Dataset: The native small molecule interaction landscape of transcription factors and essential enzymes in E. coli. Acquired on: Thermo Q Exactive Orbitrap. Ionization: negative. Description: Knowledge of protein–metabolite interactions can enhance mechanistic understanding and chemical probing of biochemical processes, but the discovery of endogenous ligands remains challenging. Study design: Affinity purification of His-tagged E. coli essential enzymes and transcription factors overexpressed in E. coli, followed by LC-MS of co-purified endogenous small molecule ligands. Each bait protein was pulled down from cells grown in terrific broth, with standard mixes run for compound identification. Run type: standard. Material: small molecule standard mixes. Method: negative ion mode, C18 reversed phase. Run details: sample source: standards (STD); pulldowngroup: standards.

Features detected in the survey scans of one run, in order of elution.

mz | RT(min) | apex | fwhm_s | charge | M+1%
381.134 | 2.66 | 4.4e4 | 5 | - | -
286.906 | 2.66 | 3.9e4 | 131 | - | -
253.083 | 2.66 | 3.0e4 | 15 | - | -
419.114 | 2.66 | 2.9e4 | 9 | - | -
374.831 | 2.66 | 2.2e4 | 51 | - | -
349.108 | 2.66 | 2.1e4 | 7 | - | -
435.108 | 2.66 | 1.9e4 | 4 | - | -
500.848 | 2.66 | 1.4e4 | 23 | - | -
336.862 | 2.66 | 1.2e4 | 11 | - | -
225.055 | 2.68 | 1.2e5 | 6 | - | -
335.114 | 2.68 | 1.1e5 | 6 | - | -
437.124 | 2.68 | 4.7e4 | 7 | - | -
266.939 | 2.68 | 4.3e4 | 86 | - | -
345.155 | 2.68 | 2.2e4 | 14 | - | -
458.787 | 2.68 | 2.0e4 | 49 | - | -
197.060 | 2.68 | 1.7e4 | 13 | - | -
211.904 | 2.68 | 1.7e4 | 109 | - | -
325.857 | 2.68 | 1.5e4 | 23 | - | -
240.917 | 2.68 | 1.3e4 | 12 | - | -
208.911 | 2.70 | 3.0e4 | 115 | - | -
421.129 | 2.70 | 2.0e4 | 22 | - | -
338.868 | 2.70 | 1.8e4 | 55 | - | -
248.953 | 2.70 | 1.5e4 | 59 | - | -
209.929 | 2.70 | 1.5e4 | 77 | - | -
478.810 | 2.70 | 1.4e4 | 20 | - | -
341.103 | 2.72 | 9.1e4 | 9 | - | -
318.932 | 2.72 | 2.8e4 | 107 | - | -
254.906 | 2.72 | 2.3e4 | 91 | - | -
340.863 | 2.72 | 1.8e4 | 57 | - | -
257.139 | 2.72 | 1.7e4 | 22 | - | -
384.874 | 2.72 | 1.5e4 | 26 | - | -
488.780 | 2.72 | 1.3e4 | 28 | - | -
185.060 | 2.74 | 1.0e5 | 4 | - | -
296.913 | 2.74 | 2.8e4 | 77 | - | -
514.777 | 2.74 | 2.1e4 | 31 | - | -
171.138 | 2.74 | 1.6e4 | 115 | - | -
343.119 | 2.75 | 1.2e5 | 7 | 1 | 22
327.127 | 2.75 | 9.0e4 | 39 | 1 | 20
271.098 | 2.75 | 7.1e4 | 7 | - | -
426.829 | 2.75 | 1.3e4 | 16 | - | -
233.947 | 2.77 | 3.5e4 | 116 | - | -
332.875 | 2.77 | 3.0e4 | 91 | - | -
394.826 | 2.77 | 2.1e4 | 65 | - | -
283.892 | 2.77 | 1.7e4 | 54 | - | -
268.896 | 2.77 | 1.5e4 | 10 | - | -
163.059 | 2.77 | 1.5e4 | 17 | - | -
521.137 | 2.79 | 7.5e4 | 4 | - | -
569.113 | 2.79 | 5.8e4 | 4 | - | -
389.103 | 2.81 | 1.2e5 | 5 | - | -
216.066 | 2.81 | 1.1e5 | 4 | - | -
282.948 | 2.81 | 7.3e4 | 17 | - | -
333.156 | 2.81 | 3.9e4 | 18 | - | -
312.096 | 2.81 | 2.0e4 | 8 | - | -
291.880 | 2.81 | 1.8e4 | 58 | - | -
444.854 | 2.81 | 1.7e4 | 34 | - | -
188.034 | 2.81 | 1.6e4 | 13 | - | -
241.144 | 2.81 | 1.5e4 | 21 | - | -
257.045 | 2.82 | 1.2e5 | 5 | - | -
218.986 | 2.82 | 3.7e4 | 17 | - | -
380.071 | 2.82 | 3.7e4 | 6 | - | -
411.108 | 2.82 | 2.0e4 | 17 | - | -
364.877 | 2.82 | 2.0e4 | 55 | - | -
177.075 | 2.82 | 1.9e4 | 8 | - | -
558.750 | 2.82 | 1.9e4 | 20 | - | -
436.800 | 2.82 | 1.8e4 | 10 | - | -
311.975 | 2.84 | 8.1e4 | 19 | - | -
327.044 | 2.84 | 6.2e4 | 7 | - | -
280.918 | 2.84 | 5.1e4 | 64 | - | -
410.803 | 2.84 | 2.4e4 | 57 | - | -
302.917 | 2.84 | 1.6e4 | 30 | - | -
502.760 | 2.86 | 2.4e4 | 60 | - | -
159.981 | 2.86 | 1.5e4 | 60 | - | -
596.150 | 2.88 | 8.7e4 | 5 | 1 | 32
218.925 | 2.88 | 4.7e4 | 159 | - | -
155.946 | 2.88 | 4.6e4 | 216 | - | -
287.092 | 2.88 | 4.3e4 | 5 | - | -
273.066 | 2.88 | 2.5e4 | 26 | - | -
472.818 | 2.88 | 2.0e4 | 20 | - | -
233.154 | 2.88 | 1.9e4 | 90 | - | -
313.166 | 2.88 | 1.9e4 | 8 | - | -
376.847 | 2.89 | 3.5e4 | 55 | - | -
346.890 | 2.89 | 1.7e4 | 21 | - | -
407.880 | 2.89 | 1.5e4 | 11 | - | -
414.846 | 2.91 | 2.9e4 | 65 | - | -
330.980 | 2.91 | 2.7e4 | 6 | - | -
237.924 | 2.91 | 1.8e4 | 53 | - | -
296.892 | 2.91 | 1.8e4 | 8 | - | -
378.863 | 2.91 | 1.7e4 | 17 | - | -
311.132 | 2.93 | 2.2e4 | 7 | - | -
530.754 | 2.93 | 1.9e4 | 13 | - | -
178.999 | 2.93 | 1.8e4 | 9 | - | -
246.920 | 2.95 | 4.0e4 | 110 | - | -
407.192 | 2.95 | 3.1e4 | 16 | - | -
257.082 | 2.96 | 7.9e4 | 6 | - | -
261.942 | 2.96 | 7.8e4 | 144 | - | -
194.926 | 2.96 | 6.4e4 | 224 | - | -
517.150 | 2.96 | 3.8e4 | 4 | - | -
506.838 | 2.96 | 3.2e4 | 34 | - | -
288.882 | 2.96 | 2.7e4 | 135 | - | -
227.201 | 2.96 | 2.6e4 | 127 | - | -
210.900 | 2.96 | 2.4e4 | 65 | - | -
214.909 | 2.96 | 2.2e4 | 97 | - | -
306.929 | 2.96 | 2.2e4 | 18 | - | -
514.776 | 2.96 | 2.2e4 | 15 | - | -
295.059 | 2.98 | 3.4e4 | 7 | - | -
165.985 | 2.98 | 3.4e4 | 19 | - | -
334.093 | 2.98 | 3.3e4 | 5 | - | -
238.894 | 2.98 | 3.2e4 | 38 | - | -
170.067 | 2.98 | 3.1e4 | 41 | - | -
436.886 | 2.98 | 2.8e4 | 12 | - | -
422.885 | 2.98 | 2.4e4 | 25 | - | -
486.782 | 2.98 | 2.3e4 | 56 | - | -
240.961 | 2.98 | 2.1e4 | 14 | - | -
426.909 | 3.00 | 1.1e5 | 24 | - | -
609.182 | 3.00 | 1.1e5 | 4 | - | -
341.051 | 3.00 | 7.7e4 | 5 | - | -
357.029 | 3.00 | 6.5e4 | 5 | - | -
407.438 | 3.00 | 6.4e4 | 5 | - | -
254.977 | 3.00 | 6.2e4 | 28 | - | -
308.913 | 3.00 | 5.6e4 | 74 | - | -
292.936 | 3.00 | 4.6e4 | 55 | - | -
316.911 | 3.00 | 4.5e4 | 93 | - | -
328.945 | 3.00 | 3.9e4 | 25 | - | -
329.034 | 3.00 | 3.8e4 | 4 | - | -
263.128 | 3.00 | 3.4e4 | 6 | - | -
282.892 | 3.00 | 3.4e4 | 64 | - | -
411.855 | 3.00 | 3.3e4 | 25 | - | -
482.805 | 3.00 | 3.0e4 | 7 | - | -
182.988 | 3.00 | 2.8e4 | 36 | - | -
157.086 | 3.00 | 2.5e4 | 127 | - | -
367.882 | 3.00 | 2.4e4 | 48 | - | -
520.855 | 3.00 | 2.3e4 | 5 | - | -
462.832 | 3.00 | 2.2e4 | 7 | - | -
394.843 | 3.00 | 2.1e4 | 12 | - | -
268.949 | 3.00 | 2.0e4 | 13 | - | -
466.842 | 3.00 | 2.0e4 | 11 | - | -
408.872 | 3.00 | 1.8e4 | 12 | - | -
471.144 | 3.01 | 6.1e4 | 8 | - | -
346.935 | 3.01 | 5.6e4 | 27 | - | -
350.060 | 3.01 | 3.6e4 | 4 | - | -
360.889 | 3.01 | 3.5e4 | 67 | - | -
254.897 | 3.01 | 3.3e4 | 95 | - | -
253.144 | 3.01 | 3.0e4 | 5 | - | -
448.817 | 3.01 | 2.8e4 | 36 | - | -
356.860 | 3.01 | 2.8e4 | 65 | - | -
550.780 | 3.01 | 2.7e4 | 27 | - | -
476.797 | 3.01 | 2.2e4 | 84 | - | -
536.834 | 3.01 | 2.1e4 | 17 | - | -
502.793 | 3.01 | 2.0e4 | 20 | - | -
577.155 | 3.03 | 1.1e5 | 5 | - | -
168.029 | 3.03 | 7.3e4 | 5 | - | -
252.979 | 3.03 | 5.2e4 | 31 | - | -
374.851 | 3.03 | 3.6e4 | 95 | - | -
444.854 | 3.03 | 2.4e4 | 16 | - | -
470.787 | 3.03 | 2.3e4 | 15 | - | -
442.792 | 3.03 | 2.3e4 | 6 | - | -
382.086 | 3.05 | 1.2e5 | 6 | - | -
322.892 | 3.05 | 1.1e5 | 101 | - | -
235.995 | 3.05 | 8.5e4 | 21 | - | -
404.861 | 3.05 | 6.8e4 | 89 | - | -
416.863 | 3.05 | 5.1e4 | 142 | - | -
318.939 | 3.05 | 4.9e4 | 27 | - | -
222.925 | 3.05 | 4.4e4 | 119 | - | -
382.937 | 3.05 | 4.3e4 | 24 | - | -
430.822 | 3.05 | 3.8e4 | 91 | - | -
342.925 | 3.05 | 3.3e4 | 31 | - | -
456.787 | 3.05 | 3.2e4 | 95 | - | -
384.854 | 3.05 | 3.2e4 | 45 | - | -
422.839 | 3.05 | 3.1e4 | 71 | - | -
494.805 | 3.05 | 3.1e4 | 24 | - | -
377.128 | 3.05 | 3.1e4 | 5 | - | -
552.829 | 3.05 | 3.0e4 | 25 | - | -
534.819 | 3.05 | 2.8e4 | 22 | - | -
410.869 | 3.05 | 2.6e4 | 33 | - | -
518.841 | 3.05 | 2.6e4 | 21 | - | -
474.865 | 3.05 | 2.6e4 | 18 | - | -
336.862 | 3.05 | 2.3e4 | 16 | - | -
294.885 | 3.05 | 2.1e4 | 17 | - | -
458.840 | 3.05 | 2.0e4 | 11 | - | -
360.949 | 3.05 | 2.0e4 | 10 | - | -
268.956 | 3.06 | 1.2e5 | 31 | - | -
155.987 | 3.06 | 1.1e5 | 7 | - | -
236.923 | 3.06 | 1.0e5 | 165 | - | -
468.054 | 3.06 | 8.4e4 | 6 | - | -
375.123 | 3.06 | 7.5e4 | 6 | - | -
320.930 | 3.06 | 5.6e4 | 71 | - | -
466.055 | 3.06 | 5.4e4 | 5 | - | -
220.146 | 3.06 | 5.3e4 | 11 | - | -
454.075 | 3.06 | 5.3e4 | 4 | - | -
176.992 | 3.06 | 4.9e4 | 84 | - | -
420.063 | 3.06 | 4.6e4 | 5 | - | -
460.835 | 3.06 | 3.7e4 | 28 | - | -
374.057 | 3.06 | 3.6e4 | 5 | - | -
606.770 | 3.06 | 3.5e4 | 14 | - | -
478.810 | 3.06 | 3.3e4 | 30 | - | -
192.115 | 3.06 | 3.3e4 | 6 | - | -
583.997 | 3.06 | 3.3e4 | 4 | - | -
342.146 | 3.06 | 3.2e4 | 43 | - | -
488.831 | 3.06 | 2.9e4 | 35 | - | -
570.767 | 3.06 | 2.7e4 | 14 | - | -
460.914 | 3.06 | 2.6e4 | 12 | - | -
236.940 | 3.06 | 2.4e4 | 24 | - | -
335.911 | 3.06 | 2.4e4 | 15 | - | -
490.859 | 3.06 | 2.1e4 | 8 | - | -
418.859 | 3.06 | 2.1e4 | 9 | - | -
303.123 | 3.08 | 8.2e4 | 5 | - | -
454.039 | 3.08 | 7.9e4 | 6 | - | -
440.059 | 3.08 | 7.7e4 | 6 | - | -
360.869 | 3.08 | 3.7e4 | 98 | - | -
488.811 | 3.08 | 3.1e4 | 36 | - | -
478.828 | 3.08 | 3.0e4 | 27 | - | -
432.822 | 3.08 | 2.8e4 | 77 | - | -
407.880 | 3.08 | 2.5e4 | 8 | - | -
380.842 | 3.08 | 2.4e4 | 54 | - | -
366.897 | 3.08 | 2.1e4 | 20 | - | -
414.831 | 3.09 | 1.2e5 | 111 | - | -
299.054 | 3.09 | 1.2e5 | 7 | - | -
398.914 | 3.09 | 1.0e5 | 25 | - | -
675.140 | 3.09 | 9.5e4 | 4 | - | -
960.250 | 3.09 | 8.5e4 | 4 | - | -
330.956 | 3.09 | 8.0e4 | 28 | - | -
821.077 | 3.09 | 7.6e4 | 4 | - | -
775.071 | 3.09 | 7.3e4 | 4 | - | -
167.049 | 3.09 | 5.8e4 | 14 | - | -
410.931 | 3.09 | 5.3e4 | 27 | - | -
164.034 | 3.09 | 5.1e4 | 4 | - | -
388.883 | 3.09 | 4.6e4 | 48 | - | -
336.853 | 3.09 | 3.7e4 | 70 | - | -
643.143 | 3.09 | 3.5e4 | 4 | - | -
309.077 | 3.09 | 3.3e4 | 22 | - | -
332.955 | 3.09 | 3.1e4 | 25 | - | -
274.903 | 3.09 | 3.1e4 | 68 | - | -
446.803 | 3.09 | 3.0e4 | 43 | - | -
302.961 | 3.09 | 2.9e4 | 29 | - | -
427.848 | 3.09 | 2.8e4 | 43 | - | -
356.162 | 3.09 | 2.8e4 | 34 | - | -
462.865 | 3.09 | 2.6e4 | 28 | - | -
354.942 | 3.09 | 2.5e4 | 21 | - | -
522.818 | 3.09 | 2.4e4 | 9 | - | -
394.891 | 3.09 | 2.4e4 | 17 | - | -
343.139 | 3.09 | 2.3e4 | 13 | - | -
235.948 | 3.09 | 2.1e4 | 35 | - | -
384.873 | 3.09 | 2.1e4 | 12 | - | -
259.083 | 3.11 | 1.1e5 | 5 | - | -
281.082 | 3.11 | 1.0e5 | 7 | - | -
370.919 | 3.11 | 6.7e4 | 29 | - | -
239.071 | 3.11 | 6.2e4 | 4 | - | -
240.079 | 3.11 | 5.6e4 | 6 | - | -
216.077 | 3.11 | 5.4e4 | 5 | - | -
747.077 | 3.11 | 4.6e4 | 6 | - | -
294.934 | 3.11 | 4.5e4 | 64 | - | -
173.071 | 3.11 | 3.9e4 | 4 | - | -
391.197 | 3.11 | 3.6e4 | 59 | - | -
322.949 | 3.11 | 3.4e4 | 32 | - | -
442.841 | 3.11 | 3.3e4 | 32 | - | -
203.034 | 3.11 | 3.2e4 | 4 | - | -
427.979 | 3.11 | 2.8e4 | 5 | - | -
390.881 | 3.11 | 2.4e4 | 19 | - | -
254.934 | 3.11 | 2.4e4 | 44 | - | -
512.798 | 3.11 | 2.3e4 | 24 | - | -
255.102 | 3.13 | 1.1e5 | 5 | - | -
313.148 | 3.13 | 7.7e4 | 9 | - | -
288.917 | 3.13 | 6.2e4 | 210 | - | -
392.842 | 3.13 | 2.3e4 | 21 | - | -
298.942 | 3.13 | 2.2e4 | 7 | - | -
458.820 | 3.14 | 2.7e4 | 37 | - | -
446.855 | 3.14 | 2.6e4 | 14 | - | -
334.093 | 3.16 | 3.9e4 | 4 | - | -
356.940 | 3.16 | 3.5e4 | 26 | - | -
352.883 | 3.16 | 3.2e4 | 79 | - | -
490.846 | 3.16 | 2.8e4 | 31 | - | -
268.993 | 3.16 | 2.0e4 | 16 | - | -
254.058 | 3.18 | 7.9e4 | 5 | - | -
325.148 | 3.18 | 7.2e4 | 7 | - | -
250.961 | 3.18 | 3.0e4 | 73 | - | -
538.795 | 3.18 | 2.8e4 | 33 | - | -
440.810 | 3.18 | 2.6e4 | 18 | - | -
270.091 | 3.19 | 1.1e5 | 5 | - | -
380.976 | 3.19 | 7.3e4 | 7 | - | -
256.074 | 3.19 | 7.1e4 | 6 | - | -
255.066 | 3.19 | 6.7e4 | 6 | - | -
403.025 | 3.19 | 3.3e4 | 4 | - | -
390.862 | 3.19 | 2.5e4 | 18 | - | -
510.799 | 3.19 | 2.4e4 | 41 | - | -
438.865 | 3.19 | 2.3e4 | 14 | - | -
157.086 | 3.19 | 2.2e4 | 33 | - | -
458.787 | 3.19 | 2.2e4 | 13 | - | -
421.013 | 3.21 | 1.1e5 | 4 | - | -
198.067 | 3.21 | 1.1e5 | 4 | - | -
242.070 | 3.21 | 9.4e4 | 4 | - | -
444.999 | 3.21 | 8.5e4 | 4 | - | -
393.019 | 3.21 | 8.4e4 | 4 | - | -
454.983 | 3.21 | 8.0e4 | 4 | - | -
578.139 | 3.21 | 4.8e4 | 6 | - | -
315.041 | 3.21 | 4.5e4 | 4 | - | -
282.090 | 3.21 | 3.9e4 | 6 | - | -
177.075 | 3.21 | 3.0e4 | 41 | - | -
190.918 | 3.21 | 2.0e4 | 9 | - | -
182.988 | 3.21 | 2.0e4 | 9 | - | -
341.103 | 3.23 | 1.2e5 | 9 | 1 | 22
225.942 | 3.23 | 2.6e4 | 68 | - | -
210.900 | 3.23 | 2.4e4 | 5 | - | -
226.942 | 3.23 | 2.3e4 | 10 | - | -
394.826 | 3.23 | 2.3e4 | 12 | - | -
367.882 | 3.23 | 2.2e4 | 8 | - | -
190.972 | 3.24 | 9.6e4 | 112 | - | -
372.856 | 3.24 | 7.1e4 | 113 | - | -
280.954 | 3.24 | 3.1e4 | 63 | - | -
239.128 | 3.24 | 2.5e4 | 12 | - | -
407.894 | 3.24 | 2.1e4 | 10 | - | -
297.862 | 3.24 | 1.9e4 | 5 | - | -
438.816 | 3.24 | 1.9e4 | 7 | - | -
315.087 | 3.24 | 1.8e4 | 4 | - | -
340.884 | 3.26 | 1.1e5 | 93 | - | -
312.890 | 3.26 | 6.9e4 | 105 | - | -
370.858 | 3.26 | 4.9e4 | 102 | - | -
264.940 | 3.26 | 4.3e4 | 103 | - | -
349.108 | 3.26 | 4.1e4 | 4 | - | -
298.874 | 3.26 | 2.0e4 | 7 | - | -
343.118 | 3.26 | 1.8e4 | 4 | - | -
225.055 | 3.28 | 3.4e4 | 12 | - | -
318.895 | 3.28 | 2.5e4 | 33 | - | -
316.898 | 3.30 | 5.4e4 | 90 | - | -
369.174 | 3.30 | 2.9e4 | 41 | - | -
451.291 | 3.30 | 2.5e4 | 10 | - | -
240.945 | 3.30 | 2.2e4 | 32 | - | -
355.158 | 3.31 | 1.1e5 | 55 | - | -
260.922 | 3.31 | 4.2e4 | 109 | - | -
397.061 | 3.31 | 3.4e4 | 6 | - | -
186.914 | 3.31 | 2.4e4 | 35 | - | -
220.976 | 3.33 | 1.1e5 | 8 | - | -
413.112 | 3.33 | 7.2e4 | 8 | - | -
435.065 | 3.33 | 6.5e4 | 7 | - | -
288.964 | 3.33 | 4.1e4 | 8 | - | -
411.079 | 3.33 | 3.1e4 | 5 | - | -
232.994 | 3.33 | 2.9e4 | 5 | - | -
481.070 | 3.33 | 2.8e4 | 6 | - | -
231.091 | 3.33 | 2.4e4 | 4 | - | -
347.171 | 3.33 | 2.1e4 | 12 | - | -
212.074 | 3.33 | 1.7e4 | 8 | - | -
441.107 | 3.35 | 1.1e5 | 7 | 1 | 25
457.085 | 3.35 | 1.1e5 | 8 | - | -
213.604 | 3.35 | 8.1e4 | 8 | - | -
308.961 | 3.35 | 7.4e4 | 8 | - | -
322.940 | 3.35 | 6.8e4 | 32 | - | -
453.141 | 3.35 | 6.8e4 | 6 | - | -
755.219 | 3.35 | 6.1e4 | 5 | - | -
392.127 | 3.35 | 6.0e4 | 8 | - | -
493.087 | 3.35 | 5.6e4 | 8 | - | -
336.956 | 3.35 | 5.4e4 | 8 | - | -
179.034 | 3.35 | 4.8e4 | 7 | - | -
234.992 | 3.35 | 4.5e4 | 9 | - | -
377.146 | 3.35 | 4.3e4 | 7 | - | -
243.108 | 3.35 | 3.9e4 | 9 | - | -
467.091 | 3.35 | 3.9e4 | 7 | - | -
625.269 | 3.35 | 3.8e4 | 4 | - | -
395.114 | 3.35 | 3.7e4 | 25 | - | -
245.107 | 3.35 | 3.7e4 | 7 | - | -
316.959 | 3.35 | 3.6e4 | 7 | - | -
510.068 | 3.35 | 3.5e4 | 7 | - | -
194.997 | 3.35 | 3.4e4 | 8 | - | -
523.080 | 3.35 | 3.4e4 | 10 | - | -
475.090 | 3.35 | 3.3e4 | 6 | - | -
489.056 | 3.35 | 3.3e4 | 6 | - | -
234.158 | 3.35 | 3.1e4 | 8 | - | -
465.093 | 3.35 | 3.1e4 | 7 | - | -
322.976 | 3.35 | 2.9e4 | 8 | - | -
205.159 | 3.35 | 2.9e4 | 7 | - | -
460.818 | 3.35 | 2.8e4 | 48 | - | -
513.042 | 3.35 | 2.8e4 | 6 | - | -
416.844 | 3.35 | 2.7e4 | 5 | - | -
423.118 | 3.35 | 2.6e4 | 5 | - | -
260.969 | 3.35 | 2.5e4 | 5 | - | -
278.956 | 3.35 | 2.4e4 | 32 | - | -
382.895 | 3.35 | 2.1e4 | 6 | - | -
339.163 | 3.36 | 8.9e4 | 8 | - | -
281.121 | 3.36 | 4.7e4 | 8 | - | -
421.085 | 3.36 | 4.3e4 | 13 | - | -
471.100 | 3.36 | 4.1e4 | 6 | - | -
274.985 | 3.36 | 3.6e4 | 6 | - | -
222.992 | 3.36 | 3.1e4 | 7 | - | -
378.863 | 3.36 | 3.1e4 | 39 | - | -
409.108 | 3.36 | 2.2e4 | 6 | - | -
216.997 | 3.36 | 2.1e4 | 17 | - | -
347.092 | 3.38 | 8.9e4 | 4 | - | -
249.153 | 3.38 | 5.2e4 | 8 | - | -
296.882 | 3.38 | 2.5e4 | 12 | - | -
292.929 | 3.38 | 2.5e4 | 5 | - | -
447.134 | 3.38 | 2.3e4 | 6 | - | -
494.806 | 3.38 | 2.2e4 | 4 | - | -
346.890 | 3.38 | 2.2e4 | 5 | - | -
263.943 | 3.38 | 1.8e4 | 12 | - | -
277.025 | 3.40 | 3.1e4 | 7 | - | -
170.958 | 3.42 | 2.6e4 | 132 | - | -
232.963 | 3.42 | 2.0e4 | 9 | - | -
198.953 | 3.43 | 6.5e4 | 103 | - | -
394.892 | 3.43 | 2.0e4 | 5 | - | -
413.034 | 3.45 | 8.1e4 | 4 | - | -
441.029 | 3.45 | 6.5e4 | 4 | - | -
347.032 | 3.45 | 6.2e4 | 5 | - | -
